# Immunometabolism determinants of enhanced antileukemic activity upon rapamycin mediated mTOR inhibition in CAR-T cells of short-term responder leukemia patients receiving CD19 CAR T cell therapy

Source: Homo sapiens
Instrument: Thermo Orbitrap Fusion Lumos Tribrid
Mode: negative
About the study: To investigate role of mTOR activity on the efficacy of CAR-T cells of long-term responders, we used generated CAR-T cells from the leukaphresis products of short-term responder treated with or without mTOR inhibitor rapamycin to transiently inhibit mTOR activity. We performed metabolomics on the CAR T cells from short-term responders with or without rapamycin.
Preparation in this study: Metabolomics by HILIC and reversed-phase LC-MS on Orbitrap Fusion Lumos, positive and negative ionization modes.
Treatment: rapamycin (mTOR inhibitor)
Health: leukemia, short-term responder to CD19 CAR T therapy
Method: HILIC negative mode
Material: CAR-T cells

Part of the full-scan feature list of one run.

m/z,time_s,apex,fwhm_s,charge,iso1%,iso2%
311.975,62,2.4e5,3,-,-,-
357.014,62,2.0e5,5,-,-,-
353.216,62,1.9e5,5,-,-,-
76.970,62,1.8e5,57,-,-,-
194.906,62,1.6e5,2,-,-,-
251.060,62,1.5e5,5,-,-,-
292.192,62,1.3e5,25,-,-,-
282.995,62,1.2e5,6,-,-,-
288.019,62,9.0e4,57,-,-,-
270.026,62,8.8e4,7,-,-,-
445.085,62,7.8e4,4,-,-,-
417.211,63,3.7e5,3,-,-,-
75.962,63,2.8e5,7,-,-,-
711.307,63,2.5e5,4,1,54,-
249.150,63,2.0e5,4,-,-,-
265.075,63,2.0e5,7,-,-,-
447.385,63,1.7e5,2,-,-,-
315.058,63,1.7e5,5,-,-,-
92.022,63,1.7e5,3,-,-,-
277.145,63,1.6e5,3,-,-,-
724.339,63,1.5e5,3,-,-,-
267.091,63,1.3e5,30,-,-,-
651.286,63,1.3e5,4,-,-,-
753.227,63,1.1e5,5,-,-,-
79.957,63,9.5e4,4,-,-,-
307.192,63,9.3e4,2,-,-,-
112.990,63,8.1e4,5,-,-,-
375.025,63,7.4e4,5,-,-,-
301.006,63,6.8e4,3,-,-,-
122.976,63,6.7e4,53,-,-,-
369.051,63,4.6e5,3,-,-,-
653.169,63,4.5e5,3,1,28,-
447.134,63,4.1e5,6,1,22,-
355.089,63,3.7e5,3,-,-,-
183.012,63,3.4e5,3,-,-,-
416.022,63,3.2e5,3,-,-,-
708.649,63,2.9e5,3,1,37,-
646.615,63,2.4e5,3,-,-,-
211.134,63,2.4e5,3,-,-,-
427.189,63,1.9e5,2,-,-,-
647.618,63,1.7e5,2,-,-,-
171.078,63,1.5e5,67,-,-,-
282.098,63,1.5e5,3,-,-,-
154.947,63,1.4e5,7,-,-,-
281.107,63,1.3e5,2,-,-,-
321.063,63,1.2e5,2,-,-,-
680.620,63,1.2e5,3,-,-,-
433.067,63,1.2e5,2,-,-,-
264.160,63,1.1e5,3,-,-,-
100.926,63,9.9e4,35,-,-,-
407.188,63,9.8e4,3,-,-,-
197.028,63,8.3e4,3,-,-,-
114.990,63,6.5e4,59,-,-,-
137.036,63,6.5e4,62,-,-,-
174.954,63,6.2e4,12,-,-,-
475.364,64,3.5e5,2,-,-,-
104.025,64,3.3e5,3,-,-,-
449.341,64,2.6e5,2,-,-,-
515.431,64,2.0e5,3,-,-,-
399.097,64,1.9e5,3,-,-,-
287.143,64,1.6e5,7,-,-,-
243.053,64,1.2e5,4,-,-,-
379.216,64,1.1e5,4,-,-,-
237.044,64,1.1e5,3,-,-,-
683.313,64,1.0e5,2,-,-,-
173.958,64,8.9e4,7,-,-,-
249.186,64,7.2e4,6,-,-,-
423.421,65,3.1e5,3,-,-,-
381.374,65,3.0e5,3,-,-,-
323.169,65,2.8e5,4,-,-,-
301.166,65,2.7e5,5,-,-,-
459.369,65,2.7e5,3,-,-,-
421.405,65,2.6e5,3,-,-,-
283.138,65,2.6e5,2,-,-,-
456.369,65,2.5e5,3,-,-,-
275.165,65,2.3e5,6,-,-,-
112.015,65,1.9e5,60,-,-,-
287.003,65,1.7e5,377,-,-,-
187.007,65,1.6e5,9,-,-,-
116.933,65,1.3e5,2,-,-,-
484.401,65,1.3e5,2,-,-,-
489.343,65,1.3e5,2,-,-,-
231.176,65,1.1e5,3,-,-,-
389.077,65,1.1e5,2,-,-,-
115.026,65,9.1e4,9,-,-,-
396.278,65,4.4e5,7,-,-,-
543.297,65,4.3e5,3,-,-,-
283.110,65,4.0e5,2,-,-,-
391.359,65,3.4e5,3,1,38,-
353.343,65,3.3e5,3,-,-,-
126.905,65,3.2e5,8,-,-,-
411.239,65,2.9e5,4,-,-,-
428.338,65,2.7e5,6,-,-,-
379.358,65,2.6e5,3,-,-,-
387.327,65,2.6e5,3,-,-,-
180.957,65,2.2e5,13,-,-,-
388.156,65,2.2e5,3,-,-,-
477.289,65,2.1e5,6,-,-,-
309.153,65,2.1e5,4,-,-,-
389.341,65,1.6e5,3,-,-,-
337.166,65,1.5e5,3,-,-,-
359.048,65,1.3e5,3,-,-,-
321.174,65,1.3e5,5,-,-,-
487.365,65,1.1e5,3,-,-,-
160.908,65,1.0e5,92,-,-,-
227.092,65,9.3e4,7,-,-,-
136.967,65,8.4e4,8,-,-,-
71.999,65,8.3e4,88,-,-,-
715.610,66,5.3e5,3,-,-,-
418.352,66,4.3e5,3,-,-,-
104.333,66,4.2e5,5,-,-,-
478.302,66,3.2e5,3,-,-,-
363.327,66,2.8e5,3,1,30,-
325.078,66,2.5e5,3,-,-,-
361.311,66,2.1e5,3,-,-,-
104.581,66,2.0e5,4,-,-,-
219.103,66,1.9e5,4,-,-,-
194.082,66,1.8e5,2,-,-,-
323.150,66,1.5e5,6,-,-,-
182.955,66,1.1e5,24,-,-,-
431.338,66,5.1e5,5,1,27,-
333.280,66,4.7e5,3,-,-,-
359.296,66,3.6e5,3,-,-,-
319.230,66,3.0e5,8,-,-,-
335.296,66,2.7e5,3,-,-,-
415.307,66,2.3e5,5,-,-,-
325.311,66,2.0e5,5,-,-,-
236.096,66,1.8e5,7,-,-,-
351.327,66,1.5e5,2,-,-,-
295.137,66,1.4e5,4,-,-,-
418.274,66,1.3e5,4,-,-,-
201.077,66,7.7e4,12,-,-,-
100.004,66,7.1e4,12,-,-,-
305.216,67,4.3e5,6,-,-,-
295.264,67,4.2e5,3,-,-,-
297.280,67,4.1e5,4,-,-,-
625.424,67,2.5e5,3,-,-,-
459.333,67,2.4e5,3,-,-,-
669.604,67,2.3e5,3,-,-,-
670.608,67,2.2e5,2,-,-,-
85.154,67,1.6e5,3,-,-,-
131.035,67,1.6e5,10,-,-,-
104.583,67,1.3e5,3,-,-,-
114.936,67,1.1e5,2,-,-,-
131.071,67,9.4e4,19,-,-,-
291.200,67,4.8e5,5,-,-,-
639.557,67,4.5e5,3,1,49,-
271.119,67,4.3e5,5,-,-,-
103.004,67,3.9e5,70,-,-,-
70.816,67,3.7e5,3,-,-,-
138.032,67,2.8e5,3,-,-,-
70.817,67,2.6e5,3,-,-,-
112.988,67,2.5e5,10,-,-,-
227.129,67,2.5e5,7,-,-,-
126.020,67,2.4e5,10,-,-,-
273.629,67,1.6e5,7,-,-,-
375.275,67,1.6e5,3,-,-,-
113.024,67,1.4e5,13,-,-,-
290.997,67,1.2e5,43,-,-,-
248.080,67,1.1e5,10,-,-,-
147.947,67,1.0e5,67,-,-,-
385.046,68,4.9e5,3,-,-,-
585.510,68,4.8e5,3,1,37,-
267.233,68,4.3e5,3,-,-,-
157.123,68,4.1e5,5,-,-,-
187.098,68,3.5e5,4,-,-,-
371.280,68,3.1e5,3,-,-,-
213.186,68,2.0e5,5,-,-,-
289.166,68,1.8e5,4,-,-,-
199.007,68,1.7e5,13,-,-,-
169.087,68,1.6e5,13,-,-,-
420.296,68,1.4e5,5,-,-,-
363.253,68,1.3e5,5,-,-,-
311.259,68,1.2e5,6,-,-,-
597.394,68,1.1e5,2,-,-,-
275.150,68,1.1e5,7,-,-,-
173.082,68,8.6e4,4,-,-,-
129.056,68,5.1e5,50,-,-,-
241.996,68,4.1e5,7,2,26,-
655.553,68,4.0e5,3,-,-,-
113.989,68,3.2e5,68,-,-,-
199.170,68,2.8e5,4,-,-,-
341.270,68,2.6e5,6,-,-,-
498.230,68,2.5e5,5,-,-,-
627.521,68,2.4e5,2,-,-,-
369.301,68,2.1e5,3,-,-,-
155.071,68,1.7e5,9,-,-,-
112.999,68,1.5e5,5,-,-,-
171.066,68,1.4e5,15,-,-,-
171.139,68,1.3e5,3,-,-,-
341.179,68,1.3e5,5,-,-,-
104.010,68,1.2e5,14,-,-,-
152.035,68,1.2e5,2,-,-,-
120.038,68,9.0e4,18,-,-,-
97.323,68,8.7e4,3,-,-,-
112.004,68,8.3e4,67,-,-,-
283.228,69,5.4e5,3,-,-,-
403.270,69,5.2e5,4,1,26,-
273.127,69,5.0e5,8,-,-,-
166.040,69,4.3e5,3,-,-,-
407.257,69,3.8e5,3,-,-,-
83.014,69,3.4e5,3,-,-,-
527.395,69,2.5e5,2,-,-,-
174.934,69,2.2e5,8,-,-,-
127.015,69,2.1e5,6,-,-,-
361.260,69,2.0e5,4,-,-,-
257.139,69,2.0e5,9,-,-,-
325.275,69,1.9e5,2,-,-,-
145.051,69,1.8e5,6,-,-,-
215.092,69,1.7e5,9,-,-,-
169.062,69,1.6e5,3,-,-,-
157.051,69,1.6e5,7,-,-,-
167.108,69,1.5e5,8,-,-,-
173.957,69,1.4e5,2,-,-,-
132.992,69,1.3e5,11,-,-,-
166.994,69,1.3e5,70,-,-,-
339.254,69,1.3e5,2,-,-,-
353.306,69,1.3e5,2,-,-,-
96.009,69,1.2e5,8,-,-,-
137.024,69,1.2e5,13,-,-,-
205.160,70,3.7e5,3,-,-,-
255.197,70,3.6e5,4,-,-,-
197.155,70,3.2e5,4,-,-,-
295.228,70,3.0e5,2,-,-,-
449.312,70,2.7e5,3,-,-,-
154.947,70,2.2e5,2,-,-,-
107.025,70,1.7e5,4,-,-,-
180.034,70,1.5e5,9,-,-,-
327.291,70,1.3e5,2,-,-,-
207.139,70,1.1e5,13,-,-,-
325.238,70,9.5e4,2,-,-,-
449.174,70,5.1e5,2,-,-,-
416.302,70,5.0e5,2,-,-,-
456.203,70,4.8e5,3,-,-,-
257.176,70,4.8e5,4,-,-,-
249.186,70,4.3e5,3,-,-,-
193.160,70,4.2e5,3,-,-,-
241.181,70,3.8e5,3,-,-,-
227.165,70,3.7e5,3,-,-,-
114.949,70,3.0e5,13,-,-,-
285.244,70,2.5e5,3,-,-,-
283.192,70,2.0e5,4,-,-,-
82.030,70,1.6e5,4,-,-,-
167.071,70,1.5e5,6,-,-,-
373.296,70,1.5e5,2,-,-,-
327.218,70,1.2e5,4,-,-,-
87.045,70,1.1e5,6,-,-,-
129.031,70,1.1e5,5,-,-,-
267.196,70,1.0e5,4,-,-,-
242.013,70,1.0e5,2,-,-,-
257.947,70,9.7e4,2,-,-,-
243.010,71,5.4e5,68,-,-,-
201.958,71,4.8e5,47,-,-,-
149.061,71,4.7e5,5,-,-,-
489.213,71,4.5e5,4,1,31,-
311.223,71,4.3e5,4,-,-,-
213.150,71,4.1e5,3,-,-,-
313.239,71,4.1e5,4,-,-,-
193.087,71,3.9e5,3,-,-,-
199.134,71,3.2e5,4,-,-,-
247.170,71,3.2e5,4,-,-,-
291.160,71,2.5e5,3,-,-,-
227.973,71,2.3e5,373,-,-,-
257.212,71,2.3e5,2,-,-,-
310.202,71,2.2e5,6,-,-,-
95.025,71,1.8e5,12,-,-,-
251.165,71,1.7e5,3,-,-,-
92.025,71,1.7e5,2,-,-,-
327.254,71,1.6e5,5,-,-,-
295.155,71,1.6e5,4,-,-,-
307.156,71,1.6e5,6,-,-,-
109.041,71,1.5e5,4,-,-,-
228.981,71,1.5e5,82,-,-,-
287.223,71,1.5e5,4,-,-,-
255.160,71,1.5e5,8,-,-,-
329.233,71,1.4e5,4,-,-,-
97.066,71,1.3e5,11,-,-,-
102.020,71,1.2e5,17,-,-,-
100.926,71,1.2e5,5,-,-,-
113.061,71,1.2e5,6,-,-,-
329.161,71,1.1e5,6,-,-,-
341.233,71,1.1e5,2,-,-,-
374.046,71,1.0e5,3,-,-,-
311.186,71,1.0e5,4,-,-,-
127.040,71,1.0e5,71,-,-,-
213.113,71,9.4e4,4,-,-,-
198.114,71,7.5e4,4,-,-,-
253.145,71,4.8e5,3,-,-,-
135.045,71,4.5e5,3,-,-,-
419.257,71,4.4e5,2,1,23,-
352.213,71,4.2e5,5,-,-,-
209.155,71,4.1e5,4,-,-,-
277.145,71,4.0e5,4,-,-,-
241.039,71,3.8e5,3,-,-,-
285.207,71,3.4e5,5,-,-,-
235.121,71,3.3e5,5,-,-,-
431.051,71,3.0e5,2,-,-,-
243.160,71,2.8e5,4,-,-,-
489.343,71,2.8e5,3,-,-,-
98.025,71,2.6e5,17,-,-,-
391.226,71,2.6e5,3,-,-,-
185.118,71,2.4e5,5,-,-,-
405.286,71,2.3e5,2,-,-,-
315.254,71,2.2e5,6,-,-,-
229.145,71,1.8e5,8,-,-,-
325.166,71,1.8e5,6,-,-,-
228.161,71,1.8e5,8,-,-,-
199.098,71,1.6e5,10,-,-,-
215.129,71,1.6e5,10,-,-,-
506.171,71,1.6e5,5,-,-,-
265.181,71,1.6e5,5,-,-,-
227.093,71,1.5e5,5,-,-,-
201.113,71,1.5e5,6,-,-,-
243.124,71,1.4e5,12,-,-,-
281.176,71,1.4e5,4,-,-,-
229.181,71,1.4e5,3,-,-,-
279.161,71,1.4e5,10,-,-,-
192.116,71,1.3e5,3,-,-,-
215.165,71,1.3e5,4,-,-,-
313.157,71,1.3e5,2,-,-,-
241.108,71,1.3e5,10,-,-,-
255.124,71,1.2e5,5,-,-,-
290.176,71,1.2e5,62,-,-,-
231.175,71,1.2e5,5,-,-,-
229.108,71,1.1e5,6,-,-,-
292.192,71,1.1e5,5,-,-,-
462.136,71,9.8e4,2,-,-,-
245.103,71,9.6e4,26,-,-,-
259.119,71,8.9e4,8,-,-,-
463.328,72,4.8e5,3,-,-,-
395.244,72,3.5e5,4,-,-,-
773.534,72,3.3e5,3,-,-,-
269.131,72,3.0e5,3,-,-,-
532.422,72,2.8e5,2,-,-,-
234.976,72,2.4e5,13,-,-,-
291.989,72,2.1e5,4,-,-,-
504.391,72,1.6e5,2,-,-,-
185.082,72,1.3e5,13,-,-,-
167.020,72,1.3e5,5,-,-,-
471.260,72,1.1e5,2,-,-,-
447.333,72,1.1e5,4,-,-,-
245.139,72,9.5e4,3,-,-,-
285.134,72,7.7e4,3,-,-,-
790.540,73,5.5e5,4,1,50,-
778.572,73,3.4e5,4,1,43,-
772.529,73,2.8e5,4,-,-,-
195.045,73,2.5e5,8,-,-,-
788.524,73,1.8e5,3,-,-,-
273.134,73,1.4e5,16,-,-,-
758.577,73,1.3e5,3,-,-,-
232.975,73,1.0e5,4,-,-,-
762.544,73,8.7e4,2,-,-,-
760.529,73,7.9e4,2,-,-,-
721.502,73,6.1e4,2,-,-,-
764.523,73,4.2e5,4,1,49,-
790.561,73,3.5e5,3,-,-,-
738.509,73,3.3e5,3,1,42,-
726.544,73,2.4e5,4,1,40,-
740.523,73,2.4e5,4,1,46,-
762.508,73,1.9e5,2,1,57,-
736.529,73,1.8e5,4,1,49,-
728.560,73,1.8e5,4,1,43,-
698.514,73,1.4e5,4,-,-,-
265.075,73,1.0e5,11,-,-,-
120.057,73,6.7e4,9,-,-,-
472.971,73,6.7e4,4,-,-,-
772.586,73,6.3e4,5,-,-,-
716.524,74,5.0e5,5,1,47,15
142.944,74,2.2e5,9,-,-,-
764.549,74,2.2e5,4,1,45,-
714.509,74,1.3e5,3,1,41,-
730.539,74,1.0e5,4,-,-,-
666.451,74,4.9e4,3,-,-,-
479.161,74,4.5e4,5,-,-,-
348.974,74,1.2e5,6,-,-,-
273.979,74,1.1e5,6,-,-,-
131.071,74,7.0e4,31,-,-,-
102.938,74,5.2e4,7,-,-,-
100.936,74,5.1e4,8,-,-,-
302.010,74,4.9e4,8,-,-,-
122.084,74,4.1e4,6,-,-,-
92.975,75,5.2e4,18,-,-,-
243.968,75,4.6e4,9,-,-,-
154.099,76,2.9e5,12,-,-,-
417.355,76,5.1e4,3,-,-,-
194.130,76,4.7e4,8,-,-,-
259.999,76,2.1e5,8,-,-,-
125.900,76,1.0e5,10,-,-,-
215.015,76,5.5e4,12,-,-,-
127.897,76,4.9e4,10,-,-,-
301.974,76,4.8e4,8,-,-,-
339.972,76,4.6e4,3,-,-,-
272.969,76,4.3e4,5,-,-,-
132.943,77,1.3e5,10,-,-,-
114.920,77,7.0e4,4,-,-,-
212.911,77,5.6e4,5,-,-,-
214.833,77,4.4e4,4,-,-,-
123.902,77,2.5e5,12,-,-,-
113.926,77,1.4e5,10,-,-,-
88.015,77,5.3e4,5,-,-,-
